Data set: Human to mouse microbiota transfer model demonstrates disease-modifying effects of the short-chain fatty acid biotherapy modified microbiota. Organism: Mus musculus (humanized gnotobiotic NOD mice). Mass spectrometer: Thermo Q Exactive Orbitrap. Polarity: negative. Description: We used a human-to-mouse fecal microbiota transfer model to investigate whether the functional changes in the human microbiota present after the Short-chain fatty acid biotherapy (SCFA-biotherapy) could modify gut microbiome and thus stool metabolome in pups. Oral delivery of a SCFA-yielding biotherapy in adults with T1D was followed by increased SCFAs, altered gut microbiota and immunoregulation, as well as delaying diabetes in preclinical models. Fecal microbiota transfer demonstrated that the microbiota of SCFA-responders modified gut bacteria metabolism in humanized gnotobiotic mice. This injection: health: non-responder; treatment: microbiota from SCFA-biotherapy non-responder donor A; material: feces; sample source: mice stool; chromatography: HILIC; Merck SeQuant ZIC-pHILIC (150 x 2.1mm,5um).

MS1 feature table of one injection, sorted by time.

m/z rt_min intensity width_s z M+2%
390.164 10.34 2.0e5 17 - -
320.078 10.36 1.4e6 23 - -
245.030 10.36 1.2e6 16 - -
297.109 10.36 1.1e6 29 - -
100.040 10.36 2.6e5 29 - -
258.077 10.36 2.5e5 24 - -
225.038 10.36 2.1e5 11 - -
253.131 10.37 5.0e5 15 - -
129.019 10.37 4.6e5 34 - -
289.166 10.37 4.0e5 16 - -
380.094 10.37 3.8e5 22 - -
319.103 10.37 3.2e5 31 - -
294.084 10.37 2.4e5 15 - -
433.114 10.37 2.3e5 11 - -
257.078 10.37 2.0e5 15 - -
157.051 10.39 9.6e5 29 - -
363.142 10.39 6.9e5 29 - -
153.039 10.39 3.3e5 16 - -
292.082 10.39 3.0e5 45 - -
314.124 10.39 2.1e5 11 - -
110.025 10.39 2.0e5 15 - -
396.129 10.40 6.2e5 24 - -
321.109 10.40 3.7e5 26 - -
140.035 10.40 2.4e5 41 - -
123.033 10.40 2.0e5 22 - -
246.098 10.42 1.3e6 54 - -
677.342 10.42 3.8e5 20 - -
218.112 10.42 2.2e5 25 - -
147.045 10.42 2.2e5 12 - -
224.984 10.43 3.8e5 21 - -
288.086 10.43 3.4e5 15 - -
273.098 10.43 2.9e5 50 - -
187.036 10.43 2.7e5 13 - -
368.099 10.43 2.4e5 25 - -
282.062 10.43 2.3e5 12 - -
193.051 10.43 2.3e5 18 - -
412.123 10.43 2.2e5 10 - -
253.217 10.43 2.0e5 9 - -
91.040 10.45 1.7e6 15 - -
275.103 10.45 6.2e5 14 - -
